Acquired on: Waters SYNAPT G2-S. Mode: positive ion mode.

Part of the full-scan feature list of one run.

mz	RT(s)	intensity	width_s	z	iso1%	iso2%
709.033	3	4.2e2	3	-	-	-
550.036	3	3.9e2	2	-	-	-
660.028	5	6.9e2	9	-	-	-
609.030	5	6.3e2	1	-	-	-
550.033	6	4.5e2	2	1	55	-
717.029	7	4.3e2	4	-	-	-
1196.034	7	3.7e2	2	-	-	-
711.036	7	7.1e2	1	-	-	-
395.028	7	5.6e2	2	-	-	-
340.031	7	5.3e2	2	-	-	-
660.021	9	4.5e2	1	-	-	-
417.534	9	3.6e2	1	-	-	-
717.023	10	5.8e2	3	-	-	-
552.034	10	5.5e2	1	-	-	-
604.034	10	5.1e2	2	-	-	-
656.034	11	5.4e2	2	-	-	-
1194.019	11	4.4e2	2	-	-	-
556.022	11	4.2e2	1	-	-	-
709.036	11	4.0e2	5	-	-	-
716.019	12	6.5e2	2	-	-	-
1196.021	12	3.7e2	2	-	-	-
662.025	12	5.2e2	6	-	-	-
391.036	12	5.0e2	2	-	-	-
550.027	13	4.2e2	1	-	-	-
710.035	13	3.7e2	2	-	-	-
658.031	14	6.5e2	9	-	-	-
1192.031	14	4.9e2	3	-	-	-
472.530	14	4.4e2	6	-	-	-
1115.523	16	3.7e2	3	-	-	-
717.021	16	6.6e2	1	-	-	-
447.027	16	4.9e2	1	-	-	-
609.027	17	6.3e2	7	-	-	-
553.034	18	4.6e2	2	-	-	-
473.528	18	3.8e2	4	-	-	-
556.024	18	4.6e2	2	-	-	-
1192.042	18	4.5e2	2	-	-	-
150.105	18	4.2e2	3	-	-	-
1192.028	19	3.7e2	5	-	-	-
611.027	19	3.6e2	2	-	-	-
1196.025	19	4.8e2	3	-	-	-
709.034	19	3.6e2	4	-	-	-
603.029	19	5.3e2	1	-	-	-
551.032	19	3.7e2	4	-	-	-
660.029	20	6.7e2	13	1	19	-
500.028	20	5.4e2	1	-	-	-
1194.022	20	4.2e2	3	-	-	-
609.024	20	5.1e2	4	-	-	-
662.025	20	5.1e2	3	-	-	-
716.028	21	4.3e2	3	-	-	-
505.021	21	3.9e2	5	-	-	-
609.022	22	6.8e2	1	-	-	-
656.034	22	4.1e2	2	-	-	-
472.530	22	6.4e2	3	-	-	-
1192.032	22	4.3e2	4	-	-	-
450.024	22	6.3e2	12	-	-	-
606.033	22	5.3e2	3	-	-	-
1196.026	23	5.8e2	1	-	-	-
660.022	23	3.5e2	2	-	-	-
611.022	23	5.7e2	1	-	-	-
553.027	23	4.4e2	2	-	-	-
391.036	24	3.9e2	1	-	-	-
471.529	24	4.5e2	2	-	-	-
1194.029	25	5.8e2	2	-	-	-
393.030	26	7.3e2	20	-	-	-
662.026	26	5.2e2	8	-	-	-
604.031	26	4.6e2	3	-	-	-
389.035	26	3.5e2	4	-	-	-
450.027	26	4.9e2	2	-	-	-
473.527	27	3.6e2	3	-	-	-
336.036	29	5.0e2	3	-	-	-
474.529	29	3.9e2	3	-	-	-
1192.037	29	3.9e2	2	-	-	-
551.031	30	4.2e2	1	-	-	-
662.027	30	6.4e2	2	-	-	-
498.031	30	4.9e2	2	-	-	-
395.029	31	3.9e2	2	-	-	-
710.030	31	5.8e2	2	-	-	-
551.035	31	3.9e2	1	-	-	-
604.033	33	3.8e2	5	-	-	-
505.021	33	4.4e2	9	-	-	-
872.028	33	3.8e2	2	1	70	53
603.038	33	3.7e2	1	-	-	-
709.035	34	4.5e2	1	-	-	-
555.028	34	3.7e2	3	1	56	-
660.034	34	6.8e2	2	-	-	-
502.025	34	4.9e2	1	-	-	-
711.037	34	7.3e2	1	-	-	-
1194.024	35	4.0e2	7	1	44	-
500.028	35	4.3e2	6	-	-	-
553.028	36	5.2e2	2	-	-	-
662.027	36	6.5e2	2	-	-	-
656.037	36	3.9e2	5	-	-	-
606.028	36	7.3e2	2	-	-	-
716.022	36	5.0e2	4	-	-	-
150.105	36	4.1e2	4	-	-	-
473.530	37	3.9e2	4	-	-	-
395.030	37	3.9e2	2	-	-	-
1194.023	38	4.7e2	6	-	-	-
550.034	38	5.5e2	2	-	-	-
606.029	39	6.1e2	6	-	-	-
660.022	40	6.1e2	1	-	-	-
500.030	40	4.5e2	2	-	-	-
472.530	40	4.8e2	1	-	-	-
1192.025	40	4.5e2	3	-	-	-
442.033	40	5.1e2	4	1	31	-
556.025	40	4.3e2	5	-	-	-
470.535	40	3.8e2	2	-	-	-
710.037	40	5.1e2	2	-	-	-
717.030	40	3.7e2	3	-	-	-
505.024	42	4.4e2	1	-	-	-
716.023	42	7.2e2	5	-	-	-
553.029	43	5.1e2	3	-	-	-
608.025	43	4.5e2	1	-	-	-
874.023	43	3.8e2	1	-	-	-
709.039	44	3.6e2	1	-	-	-
1192.030	45	4.4e2	3	-	-	-
656.035	45	4.0e2	2	-	-	-
710.030	45	4.1e2	10	-	-	-
500.028	45	3.9e2	5	-	-	-
450.024	46	5.9e2	9	-	-	-
336.035	47	4.6e2	3	-	-	-
658.023	47	4.3e2	2	-	-	-
709.034	47	3.8e2	5	-	-	-
606.021	47	4.7e2	2	-	-	-
395.027	48	4.6e2	1	-	-	-
1196.021	48	4.2e2	6	-	-	-
447.028	48	4.6e2	3	-	-	-
1194.026	48	4.9e2	3	-	-	-
716.018	48	5.1e2	4	-	-	-
656.031	49	3.7e2	5	-	-	-
556.026	49	3.5e2	2	-	-	-
717.023	49	5.8e2	2	-	-	-
664.019	49	3.6e2	2	-	-	-
603.041	49	4.9e2	2	-	-	-
500.028	50	5.3e2	2	-	-	-
450.022	51	6.6e2	2	-	-	-
551.031	51	3.9e2	1	-	-	-
471.532	51	3.6e2	1	-	-	-
553.030	51	4.8e2	1	-	-	-
608.030	52	6.9e2	2	-	-	-
505.022	52	4.6e2	7	-	-	-
472.528	52	4.1e2	3	-	-	-
1194.034	52	4.1e2	2	-	-	-
711.043	53	4.4e2	2	-	-	-
604.035	53	5.6e2	4	-	-	-
556.022	53	3.8e2	3	-	-	-
389.037	55	5.4e2	1	-	-	-
447.028	56	4.5e2	4	-	-	-
710.035	56	4.0e2	3	-	-	-
498.032	56	3.9e2	4	-	-	-
395.027	56	3.8e2	9	-	-	-
337.034	56	3.5e2	1	-	-	-
1196.020	56	5.3e2	2	1	22	-
1190.035	56	3.5e2	2	-	-	-
717.029	57	3.9e2	4	1	66	-
442.036	57	7.2e2	2	-	-	-
447.029	57	4.7e2	3	-	-	-
1194.023	57	3.6e2	6	-	-	-
716.027	57	5.9e2	2	-	-	-
656.037	57	3.9e2	2	-	-	-
471.534	57	3.6e2	2	-	-	-
556.026	58	4.2e2	5	-	-	-
710.034	58	4.1e2	5	-	-	-
393.030	58	7.3e2	4	-	-	-
472.529	58	7.2e2	1	1	29	39
336.036	58	4.0e2	4	-	-	-
471.531	59	4.0e2	6	-	-	-
500.031	59	4.4e2	2	-	-	-
1034.027	59	4.4e2	2	1	43	-
709.035	59	4.4e2	1	-	-	-
1192.029	60	4.0e2	3	-	-	-
150.105	60	4.2e2	3	-	-	-
389.036	60	3.7e2	5	-	-	-
603.036	60	6.4e2	7	-	-	-
662.020	61	5.5e2	3	-	-	-
716.031	61	3.8e2	2	-	-	-
609.030	62	3.6e2	2	-	-	-
606.033	62	3.7e2	2	-	-	-
1192.024	62	4.5e2	1	-	-	-
393.034	62	4.2e2	1	-	-	-
495.041	64	4.2e2	2	-	-	-
391.036	66	6.1e2	4	-	-	-
550.033	66	5.5e2	2	1	41	-
500.030	66	4.8e2	3	-	-	-
338.034	66	7.2e2	4	-	-	-
395.028	66	4.3e2	4	-	-	-
472.532	66	4.3e2	4	-	-	-
609.031	68	3.9e2	4	-	-	-
662.025	68	4.6e2	7	-	-	-
551.029	68	4.1e2	3	-	-	-
716.022	68	4.9e2	3	-	-	-
1196.022	68	3.9e2	6	-	-	-
604.031	69	4.4e2	4	-	-	-
342.025	69	3.6e2	4	-	-	-
717.021	69	6.2e2	3	1	18	-
553.029	69	5.1e2	2	-	-	-
442.037	70	7.3e2	2	-	-	-
610.024	70	3.5e2	2	-	-	-
1033.032	70	3.5e2	7	-	-	-
445.032	71	6.2e2	6	-	-	-
553.031	71	5.8e2	1	-	-	-
473.529	71	4.6e2	3	-	-	-
336.037	71	4.5e2	4	-	-	-
498.030	71	4.2e2	1	-	-	-
656.034	71	4.0e2	11	-	-	-
447.027	71	4.8e2	4	-	-	-
608.025	72	5.4e2	5	-	-	-
1194.026	72	3.9e2	4	-	-	-
450.024	73	5.5e2	4	-	-	-
556.025	73	4.2e2	4	-	-	-
554.028	73	7.1e2	6	-	-	-
662.026	73	5.8e2	4	1	15	-
419.530	74	3.5e2	1	-	-	-
604.030	74	4.6e2	3	-	-	-
389.037	74	3.6e2	2	-	-	-
1196.023	74	4.4e2	5	-	-	-
710.031	74	4.3e2	2	-	-	-
1192.028	75	3.9e2	3	-	-	-
150.105	75	5.1e2	4	-	-	-
336.038	75	4.0e2	1	-	-	-
474.525	75	3.7e2	2	-	-	-
395.030	76	3.9e2	4	-	-	-
498.030	76	3.9e2	2	-	-	-
604.035	76	4.9e2	1	-	-	-
275.034	76	3.8e2	2	-	-	-
1192.036	77	4.5e2	3	-	-	-
603.029	77	4.2e2	1	-	-	-
447.028	77	4.4e2	1	-	-	-
498.035	78	4.5e2	1	-	-	-
472.530	78	4.6e2	3	-	-	-
716.025	78	6.4e2	1	-	-	-
662.031	79	5.1e2	1	-	-	-
275.033	79	4.0e2	1	-	-	-
505.019	79	3.8e2	1	-	-	-
1194.017	79	5.4e2	3	-	-	-
1196.027	80	4.8e2	6	-	-	-
502.024	80	3.6e2	2	-	-	-
445.035	81	4.0e2	3	-	-	-
550.036	81	3.8e2	3	-	-	-
658.030	82	7.0e2	8	-	-	-
716.020	82	6.9e2	3	1	58	51
551.036	82	3.7e2	1	-	-	-
662.022	82	5.2e2	2	-	-	-
710.036	82	4.7e2	2	-	-	-
553.030	82	4.8e2	3	-	-	-
445.031	82	5.1e2	4	-	-	-
471.530	82	4.6e2	4	-	-	-
555.025	82	4.1e2	1	1	30	-
339.031	82	3.5e2	2	-	-	-
447.029	82	4.9e2	1	-	-	-
495.036	83	7.0e2	10	-	-	-
450.026	83	6.3e2	2	-	-	-
336.036	83	6.2e2	5	-	-	-
1192.029	83	4.2e2	3	-	-	-
608.024	84	7.0e2	3	-	-	-
393.031	84	6.2e2	3	-	-	-
498.029	84	4.2e2	3	-	-	-
662.032	84	4.9e2	3	-	-	-
604.031	84	4.3e2	5	-	-	-
556.022	85	3.6e2	4	-	-	-
447.030	85	5.4e2	2	-	-	-
552.036	85	3.8e2	1	-	-	-
498.034	85	3.5e2	2	-	-	-
471.530	85	5.7e2	1	-	-	-
710.029	85	3.7e2	3	-	-	-
606.028	85	7.1e2	12	-	-	-
472.530	85	3.8e2	5	-	-	-
1194.027	86	5.4e2	2	1	40	-
551.033	86	3.7e2	2	-	-	-
391.036	86	4.9e2	1	-	-	-
342.029	86	3.7e2	1	-	-	-
473.528	87	4.3e2	5	2	34	-
1194.043	87	3.6e2	3	-	-	-
447.028	87	5.9e2	1	-	-	-
662.029	87	4.5e2	1	1	19	104
554.032	87	6.9e2	3	-	-	-
150.105	87	3.7e2	3	-	-	-
710.033	88	5.5e2	4	-	-	-
555.027	88	3.7e2	2	-	-	-
505.022	88	4.0e2	3	-	-	-
551.029	88	4.0e2	2	-	-	-
716.028	88	4.0e2	2	-	-	-
1196.014	88	3.7e2	2	-	-	-
709.033	89	4.4e2	2	-	-	-
608.026	89	4.6e2	3	-	-	-
603.041	89	4.4e2	2	-	-	-
472.530	90	4.3e2	5	-	-	-
342.026	91	4.3e2	2	-	-	-
556.022	91	4.3e2	2	-	-	-
1192.030	91	4.7e2	6	-	-	-
1196.034	91	3.6e2	2	-	-	-
471.530	91	5.7e2	2	-	-	-
604.032	91	4.4e2	8	-	-	-
658.031	91	7.3e2	2	1	27	-
389.037	92	3.9e2	1	-	-	-
447.026	92	3.5e2	5	-	-	-
342.027	95	4.1e2	3	-	-	-
447.028	95	5.0e2	2	-	-	-
471.534	95	5.0e2	1	-	-	-
556.027	95	4.3e2	2	-	-	-
553.029	96	4.9e2	3	-	-	-
603.041	96	5.2e2	2	-	-	-
500.030	96	4.1e2	2	-	-	-
445.032	97	6.6e2	6	-	-	-
474.528	97	3.5e2	2	-	-	-
336.036	97	4.8e2	7	-	-	-
717.029	97	4.2e2	2	-	-	-
1198.016	97	3.6e2	1	-	-	-
662.024	98	5.6e2	7	-	-	-
709.036	98	4.6e2	3	-	-	-
555.027	98	4.0e2	3	-	-	-
418.531	98	3.6e2	3	-	-	-
608.030	99	4.7e2	1	-	-	-
664.024	99	4.4e2	3	-	-	-
658.036	99	3.9e2	2	-	-	-
471.534	99	4.0e2	1	-	-	-
150.105	99	4.6e2	2	-	-	-
445.032	100	4.7e2	2	-	-	-
715.033	101	5.6e2	1	-	-	-
391.031	101	6.2e2	2	-	-	-
472.529	101	6.8e2	1	-	-	-
656.033	101	3.8e2	2	-	-	-
660.022	102	5.9e2	1	-	-	-
604.033	102	3.9e2	3	-	-	-
445.032	102	7.1e2	1	-	-	-
500.031	102	4.5e2	3	-	-	-
716.022	102	5.6e2	5	-	-	-
712.036	102	4.6e2	1	2	50	-
710.032	102	5.1e2	3	-	-	-
393.031	103	7.2e2	2	-	-	-
472.531	103	4.8e2	2	-	-	-
447.029	103	5.1e2	2	-	-	-
551.028	103	4.7e2	1	-	-	-
608.025	103	5.5e2	2	-	-	-
472.534	103	5.7e2	2	-	-	-
473.529	103	4.1e2	1	-	-	-
1192.028	103	3.6e2	4	-	-	-
709.034	104	4.6e2	1	-	-	-
395.027	104	4.0e2	2	-	-	-
717.021	104	6.9e2	2	1	33	-
336.035	104	4.1e2	2	-	-	-
447.028	105	6.2e2	2	-	-	-
710.033	105	4.8e2	1	-	-	-
342.026	105	4.2e2	3	-	-	-
550.035	105	5.3e2	7	-	-	-
1196.021	106	4.8e2	4	-	-	-
472.530	108	4.9e2	1	-	-	-
662.018	108	4.3e2	1	-	-	-
473.529	108	4.6e2	1	-	-	-
555.026	109	3.7e2	1	-	-	-
709.037	109	4.9e2	4	-	-	-
450.026	109	4.0e2	2	-	-	-
604.028	109	3.6e2	2	-	-	-
505.022	109	3.6e2	2	-	-	-
603.033	110	7.4e2	4	-	-	-
604.033	111	4.7e2	2	-	-	-
658.036	111	4.3e2	2	-	-	-
389.038	112	4.3e2	1	-	-	-
502.026	112	3.7e2	1	-	-	-
336.036	112	4.5e2	4	-	-	-
713.525	112	4.1e2	1	-	-	-
150.105	113	4.6e2	3	-	-	-
447.029	113	5.6e2	5	-	-	-
608.026	113	5.6e2	3	-	-	-
1198.019	113	4.5e2	2	-	-	-
656.036	114	4.6e2	3	-	-	-
604.032	114	3.8e2	3	-	-	-
389.036	114	4.2e2	2	-	-	-
395.027	114	3.7e2	3	-	-	-
603.037	114	4.4e2	2	-	-	-
662.026	115	5.3e2	3	-	-	-
1196.021	115	4.2e2	3	-	-	-
550.033	115	5.8e2	2	-	-	-
1192.024	115	3.5e2	1	-	-	-
662.021	116	7.3e2	1	-	-	-
1033.029	116	3.6e2	3	-	-	-
1037.026	116	4.0e2	2	-	-	-
505.021	117	4.8e2	5	-	-	-
1035.019	117	3.7e2	1	-	-	-
553.034	118	4.4e2	1	-	-	-
471.533	118	4.8e2	5	-	-	-
450.024	118	5.7e2	8	-	-	-
611.021	118	3.7e2	1	-	-	-
709.035	119	4.1e2	2	-	-	-
1192.031	119	4.4e2	3	-	-	-
473.529	119	3.8e2	2	-	-	-
395.029	121	3.5e2	3	-	-	-
474.526	121	4.3e2	1	-	-	-
660.028	122	7.3e2	10	-	-	-
1198.017	122	3.9e2	5	-	-	-
609.030	122	4.2e2	2	-	-	-
710.031	122	4.2e2	4	-	-	-
656.034	122	3.9e2	3	-	-	-
709.034	122	3.6e2	2	-	-	-
526.528	122	3.6e2	2	-	-	-
604.033	123	4.9e2	2	-	-	-
336.034	123	4.0e2	2	-	-	-
662.029	123	3.9e2	3	-	-	-
470.533	123	3.7e2	1	-	-	-
445.032	123	6.0e2	2	-	-	-
